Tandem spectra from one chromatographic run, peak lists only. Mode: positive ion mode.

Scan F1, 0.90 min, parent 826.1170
[188.070/32 189.074/6 205.097/17 622.029/100 623.032/15]

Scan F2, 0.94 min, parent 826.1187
[188.070/35 205.097/15 622.030/100 623.031/12]

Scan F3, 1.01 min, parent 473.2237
[116.072/11 122.059/7 161.064/6 195.077/62 196.079/11 223.070/100 224.075/12 232.142/6 294.141/14 433.146/5]

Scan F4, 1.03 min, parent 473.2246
[116.071/11 167.084/5 195.078/28 196.084/5 223.071/100 224.074/12 260.138/6 294.146/8 322.139/8 323.150/5 327.121/5]

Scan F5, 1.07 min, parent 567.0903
[114.035/9 122.026/7 134.058/7 152.071/5 160.043/100 161.049/5 162.053/10 163.055/5 190.050/13 248.035/5 275.071/6 283.073/7 293.060/23 294.044/11 311.069/29 321.054/6 332.056/8 338.086/7 349.087/31 350.087/11 470.103/15 471.108/5]

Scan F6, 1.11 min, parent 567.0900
[114.037/6 122.026/10 159.022/8 160.008/6 160.041/100 161.046/14 162.055/15 177.034/5 190.050/6 217.029/7 283.075/18 293.058/22 294.044/18 311.069/29 312.072/6 332.063/11 349.085/32 350.090/7 424.100/6 470.114/16 471.114/6 487.133/5]

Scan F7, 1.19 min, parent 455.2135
[116.070/12 167.077/4 195.077/95 196.078/13 213.090/6 223.070/100 224.073/15 294.146/12 322.138/8]

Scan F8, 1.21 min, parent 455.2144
[116.070/11 195.076/83 223.071/100 224.073/16 232.142/4 294.145/7 322.140/6]

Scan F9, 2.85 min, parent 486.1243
[86.097/9 107.049/5 110.072/5 114.037/29 122.059/6 160.042/100 161.047/8 162.055/13 187.055/6 211.054/5 217.060/23 217.116/6 243.046/12 243.114/5 255.043/10 275.062/5 303.075/5 309.058/9 323.105/5 331.074/9 349.085/54 350.087/10]

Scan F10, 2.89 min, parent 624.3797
[397.208/4 477.990/4 540.006/11 622.029/100]

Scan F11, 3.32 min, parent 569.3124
[70.066/4 72.082/5 84.082/5 110.068/5 129.103/8 135.118/4 147.077/4 155.088/4 173.090/5 177.052/4 183.112/4 189.080/3 201.122/10 203.100/4 225.132/3 271.059/12 272.061/5 273.066/4 342.223/4 405.190/4 462.122/4 569.315/100]

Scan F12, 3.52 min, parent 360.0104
[86.096/100 87.099/8 160.042/8 187.144/5 199.181/26 227.174/5 245.186/15]

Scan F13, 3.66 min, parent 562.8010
[70.066/15 169.135/5 171.078/6 172.069/10 186.120/7 214.082/7 214.117/15 215.139/100 216.141/15 235.123/6 259.102/7 271.077/5 295.137/5 352.128/5 353.104/5 370.138/12 371.118/5 425.171/5 437.356/12 462.270/5 485.162/7 503.160/11]

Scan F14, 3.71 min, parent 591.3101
[86.097/1 116.068/1 120.083/2 126.020/1 159.093/2 175.076/1 201.123/1 229.153/2 233.167/1 271.062/2 302.154/3 323.129/1 448.288/3 461.261/1 466.296/17 467.297/6 468.305/3 476.247/1 573.303/3 574.306/2 589.310/1 591.310/100]

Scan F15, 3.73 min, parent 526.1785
[369.174/7 387.185/9 405.197/11 423.210/6 485.151/56 486.157/14 487.148/6 503.162/100 504.165/23 505.163/9 521.170/7]

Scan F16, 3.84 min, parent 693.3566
[148.004/30 209.132/22 333.222/27 334.225/7 351.232/33 352.238/9 409.235/72 410.238/11 425.276/8 458.238/8 476.246/86 477.250/23 478.249/8 494.257/37 495.260/9 498.228/27 499.237/6 512.268/24 516.239/9 534.250/100 535.253/21 571.291/10]

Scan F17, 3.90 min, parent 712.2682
[148.003/2 173.128/4 201.121/4 281.100/3 409.233/6 532.204/3 534.247/12 535.257/4 536.239/4 550.215/45 551.220/15 552.221/4 554.245/3 568.233/5 569.225/3 696.296/2 712.268/100]

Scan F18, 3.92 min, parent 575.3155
[126.021/5 137.093/3 171.114/3 216.121/6 234.142/5 291.038/3 322.110/3 335.241/6 353.254/8 450.304/19 451.310/5 478.257/4 573.278/3 575.315/100]

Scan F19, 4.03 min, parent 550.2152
[86.095/1 126.021/1 148.004/9 207.125/1 373.218/1 391.218/1 409.233/9 410.238/1 426.124/1 460.249/1 469.165/1 487.166/1 498.227/2 514.189/2 516.236/2 532.203/11 533.210/3 534.246/7 535.247/1 547.293/1 548.056/1 550.215/100]

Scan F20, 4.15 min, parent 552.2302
[120.077/2 147.117/3 148.003/9 211.151/2 317.229/2 393.234/4 411.251/8 430.273/2 478.265/3 482.229/3 500.245/6 518.252/7 534.223/6 535.222/2 536.231/5 536.267/6 537.276/2 552.231/100]

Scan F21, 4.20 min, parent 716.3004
[148.008/4 160.046/2 209.133/3 351.234/3 395.259/2 484.249/4 494.254/2 502.265/4 520.266/3 521.271/2 536.239/7 538.289/9 554.251/21 555.245/6 556.227/2 714.281/5 716.299/100]

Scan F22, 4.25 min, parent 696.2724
[148.003/2 500.247/2 516.212/1 518.255/6 519.263/2 534.220/22 535.224/6 536.219/2 576.234/2 680.309/2 696.273/100]

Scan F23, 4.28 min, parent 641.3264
[126.024/4 464.283/10 465.286/6 502.228/8 508.248/4 516.315/19 517.311/6 520.246/18 521.246/9 526.255/71 527.260/24 528.268/7 538.253/11 542.239/4 544.266/7 602.019/6 622.183/23 623.189/8 623.328/5 624.188/4 624.297/5 641.327/100]

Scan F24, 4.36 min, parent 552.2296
[145.100/1 241.197/1 271.060/1 393.281/1 411.249/1 516.205/1 518.245/1 534.217/2 535.229/1 536.232/1 549.310/1 552.230/100]

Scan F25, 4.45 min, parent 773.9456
[319.243/6 337.253/26 338.257/7 462.267/100 463.271/31 464.269/10 480.277/27 481.281/8 498.287/14 516.298/4]

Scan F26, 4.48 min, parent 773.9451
[126.021/5 227.147/5 319.245/11 337.252/34 338.259/10 462.268/100 463.268/35 464.270/10 480.279/32 481.287/8 498.287/10 554.245/9 555.251/5]

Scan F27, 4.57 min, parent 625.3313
[477.990/5 540.006/12 622.028/100 623.032/27 625.331/10]

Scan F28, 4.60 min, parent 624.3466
[477.989/4 540.006/11 622.029/100]

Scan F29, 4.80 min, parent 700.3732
[126.023/15 159.115/5 199.150/4 250.109/7 251.181/5 269.191/8 271.209/4 359.272/4 368.297/5 377.284/26 378.286/6 384.224/6 395.295/42 396.301/16 502.301/36 503.303/12 520.310/100 521.310/37 522.318/11 538.322/6]

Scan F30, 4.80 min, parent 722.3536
[148.004/20 416.295/4 417.273/10 418.288/5 434.303/4 522.320/6 542.290/41 543.296/22 560.302/100 561.306/26 562.295/9 722.343/11]

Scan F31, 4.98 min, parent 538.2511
[121.100/1 126.020/1 162.111/1 166.087/1 364.287/1 500.251/1 502.127/1 502.233/13 503.233/4 504.229/2 520.242/22 521.247/7 522.248/2 538.252/100]

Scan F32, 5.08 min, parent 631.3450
[95.084/3 299.143/3 315.131/2 500.246/2 516.205/7 517.209/3 522.226/8 523.222/4 534.220/11 535.213/3 574.174/6 592.171/6 631.346/100]

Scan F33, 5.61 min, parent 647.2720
[190.083/7 207.116/5 225.107/6 255.115/7 256.115/5 285.130/6 286.133/6 299.140/100 300.144/18 301.121/11 327.134/14 328.133/5 329.149/6 347.152/5 411.160/5 413.171/6 441.167/8 443.181/9 515.228/5 647.273/28]

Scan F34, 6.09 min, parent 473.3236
[471.309/12 473.322/100]

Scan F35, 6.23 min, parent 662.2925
[190.089/6 255.112/17 271.108/4 287.140/5 300.149/5 313.154/100 314.158/32 315.138/6 341.151/8 379.164/4 425.175/5 427.185/6 455.179/12 456.187/6 457.196/13 662.292/19]

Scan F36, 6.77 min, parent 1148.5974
[141.019/7 177.164/4 206.081/53 207.083/16 208.087/5 224.091/100 225.090/5 405.350/10 423.360/17 424.369/10]

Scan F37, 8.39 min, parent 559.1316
[207.026/2 223.064/14 224.063/4 225.061/8 226.045/4 227.044/4 269.992/2 281.049/2 283.047/4 285.008/3 286.011/2 287.007/7 299.061/2 300.060/5 301.061/5 302.062/2 355.067/4 356.078/3 357.069/12 358.066/7 359.062/2 559.131/100]

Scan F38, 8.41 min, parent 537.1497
[73.048/11 149.044/7 207.031/18 223.063/51 224.063/11 225.045/26 226.042/7 266.996/31 281.048/21 282.282/7 285.011/59 286.012/9 287.004/8 299.061/46 300.064/12 301.059/11 303.020/10 355.068/100 356.070/33 357.065/21 371.100/14 373.093/7]

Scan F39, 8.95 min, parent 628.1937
[73.047/9 207.033/10 223.064/44 224.062/12 225.042/23 266.997/19 281.054/20 285.012/25 297.081/7 299.061/34 300.062/7 341.017/9 355.069/100 356.070/28 357.070/18 359.026/15 360.028/8 371.103/24 429.086/7 430.085/7 431.084/9 625.037/9]

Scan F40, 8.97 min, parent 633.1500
[73.047/3 223.063/10 224.065/4 225.046/6 267.003/4 268.998/3 281.052/3 285.008/7 287.006/4 299.063/7 300.063/3 301.059/7 355.070/9 356.070/9 357.069/17 358.068/4 359.028/3 361.027/3 371.099/2 373.096/4 431.085/2 633.148/100]

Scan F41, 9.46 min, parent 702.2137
[73.048/7 149.044/9 223.063/36 224.063/8 225.046/13 281.050/20 285.008/21 297.083/11 299.063/39 300.063/12 341.018/13 355.070/100 356.070/32 357.067/20 359.029/36 360.030/11 361.026/6 371.100/33 372.101/9 373.085/6 429.087/22 430.088/13]

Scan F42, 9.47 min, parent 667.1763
[73.048/10 147.065/13 149.044/26 167.055/19 207.033/11 221.084/14 225.044/24 239.094/18 266.999/11 281.052/13 285.010/17 299.064/20 311.295/29 341.018/48 342.017/18 355.070/28 356.068/10 359.028/100 360.029/30 361.029/17 429.087/26 430.087/11]

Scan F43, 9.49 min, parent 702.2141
[73.047/11 149.044/12 223.064/50 224.065/8 225.046/13 267.001/20 281.051/19 285.011/35 297.083/9 299.061/47 300.063/12 341.022/15 355.070/100 356.073/33 357.069/23 359.028/29 360.030/13 361.021/8 371.102/23 429.086/21 430.089/10 445.122/9]

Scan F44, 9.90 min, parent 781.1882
[149.045/5 223.063/13 224.063/5 268.010/5 281.051/9 282.054/5 283.048/5 285.016/6 287.009/5 299.062/13 300.061/7 301.062/6 355.069/17 356.070/22 357.068/20 358.068/6 359.025/5 360.031/5 361.029/6 429.091/7 431.091/6 781.187/100]

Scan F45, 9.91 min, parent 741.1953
[147.065/15 149.045/36 167.056/20 221.084/22 225.043/22 239.095/29 281.051/55 282.053/17 285.009/12 299.060/100 300.062/26 301.058/16 341.016/22 342.018/10 355.069/20 359.029/53 360.030/13 361.026/12 415.037/34 416.037/12 417.036/10 429.090/10]

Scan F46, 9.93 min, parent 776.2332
[149.044/9 167.056/7 223.063/37 224.064/8 225.045/10 266.999/12 281.051/20 285.010/25 297.083/11 299.061/41 300.063/14 341.019/13 355.070/100 356.071/34 357.068/20 359.029/38 360.029/9 371.102/21 372.102/14 429.087/19 430.089/9 445.122/9]

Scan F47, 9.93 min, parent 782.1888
[223.063/4 224.065/3 225.042/3 283.047/3 287.012/4 299.061/7 300.062/4 301.060/5 302.056/3 341.017/3 343.018/3 355.067/9 356.068/9 357.068/12 358.069/7 359.037/3 361.027/4 371.102/3 373.104/5 374.096/3 430.086/4 782.189/100]

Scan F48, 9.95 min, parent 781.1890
[223.063/8 224.066/5 225.059/4 281.052/7 283.049/4 285.014/4 287.008/5 299.060/11 301.055/6 343.017/7 355.070/18 356.071/13 357.067/14 358.066/6 359.029/9 360.028/6 361.026/7 371.099/5 372.099/4 373.102/6 431.088/5 781.188/100]

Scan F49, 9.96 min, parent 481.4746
[225.232/22 226.217/64 227.221/14 243.242/7 254.249/7 281.295/12 282.279/100 283.277/11 284.288/4 299.308/8]

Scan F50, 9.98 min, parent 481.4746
[198.192/4 225.232/7 226.216/71 227.220/15 243.244/15 281.292/8 282.280/100 283.281/22 299.307/9 309.328/6 310.314/8]

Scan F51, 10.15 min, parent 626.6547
[190.901/7 299.060/5 355.073/6 393.978/4 414.984/4 476.988/4 477.996/4 541.008/15 542.017/7 559.019/8 622.018/4 623.033/100 624.033/75 625.034/9]

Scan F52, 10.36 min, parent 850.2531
[149.044/7 223.064/22 267.001/7 281.052/14 285.009/18 297.083/10 299.062/29 300.062/9 341.017/12 355.070/100 356.071/39 357.069/19 359.029/31 360.030/7 371.101/44 372.101/13 373.091/9 429.088/26 430.089/10 431.089/6 445.119/13 446.123/7]

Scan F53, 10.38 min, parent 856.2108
[223.063/15 224.066/9 285.009/8 299.066/16 300.064/10 301.058/16 343.016/7 355.070/47 356.072/36 357.067/43 358.068/21 359.028/9 359.066/8 360.026/12 361.027/16 371.100/17 372.101/18 373.100/17 374.099/7 430.090/10 431.087/16 856.208/100]

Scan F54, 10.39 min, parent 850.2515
[149.045/8 223.063/19 225.042/7 266.998/9 281.051/13 285.009/15 297.082/6 299.062/30 300.063/6 341.017/14 355.070/100 356.070/36 357.068/18 359.029/27 360.028/9 371.100/29 372.101/15 373.093/6 429.089/21 430.089/11 445.119/9 446.119/6]

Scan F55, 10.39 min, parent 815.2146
[73.047/8 147.067/14 149.044/18 167.054/10 221.083/21 225.041/11 239.094/35 240.097/7 267.001/12 281.052/21 285.010/17 287.004/7 299.062/37 300.064/14 301.060/8 341.021/9 344.973/7 355.069/100 356.069/32 357.067/19 359.026/15 415.037/14]

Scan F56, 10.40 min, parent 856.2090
[223.063/23 224.063/15 281.049/13 283.054/15 285.008/15 299.063/22 300.059/10 301.059/13 355.069/46 356.072/39 357.066/73 358.070/23 359.029/14 359.072/13 360.034/18 361.026/23 371.104/13 373.098/21 374.098/15 429.090/10 430.084/12 856.207/100]

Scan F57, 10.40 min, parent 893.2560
[149.042/13 167.054/9 221.084/17 223.062/16 239.095/14 281.050/17 285.010/22 297.078/8 299.063/40 300.063/10 341.017/8 355.068/100 356.070/29 357.070/24 359.026/35 360.036/11 371.101/30 372.103/13 429.088/28 430.090/8 445.124/14 446.123/9]

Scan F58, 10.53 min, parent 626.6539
[331.952/4 456.995/4 476.995/4 477.987/8 478.993/5 540.015/4 541.007/17 542.013/4 560.020/4 622.028/5 623.031/100 624.032/73 625.035/8]

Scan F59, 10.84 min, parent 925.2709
[223.064/22 281.051/12 285.011/13 297.082/8 299.062/30 300.062/8 341.018/14 355.070/100 356.070/31 357.068/19 358.066/7 359.030/28 360.029/9 361.025/8 371.101/43 372.102/19 373.097/12 429.089/39 430.089/13 431.087/8 445.119/18 446.120/7]

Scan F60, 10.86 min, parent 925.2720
[223.064/17 281.051/14 285.010/12 297.082/7 299.061/20 300.063/11 341.015/10 342.017/6 355.070/100 356.071/39 357.071/21 359.028/36 360.028/11 361.027/7 371.101/42 372.101/18 373.097/12 429.088/32 430.090/12 431.086/8 445.121/16 446.120/7]

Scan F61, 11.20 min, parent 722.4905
[495.267/24 496.266/6 551.328/32 552.336/12 607.389/29 608.399/10 663.455/19 664.456/7 685.438/100 686.441/30]

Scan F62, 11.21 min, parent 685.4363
[190.901/1 685.437/100]

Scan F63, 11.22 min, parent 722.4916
[439.205/4 495.268/22 496.270/6 551.329/23 552.329/8 607.392/22 608.396/8 663.453/14 664.455/8 685.437/100 686.440/27]

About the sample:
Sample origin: Acinonyx jubatus
Mass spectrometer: maXis
This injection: material: feces; treatment: beef-only diet; extract: 50% methanol; method: C18 UHPLC, maXis Q-TOF, positive mode
Dataset: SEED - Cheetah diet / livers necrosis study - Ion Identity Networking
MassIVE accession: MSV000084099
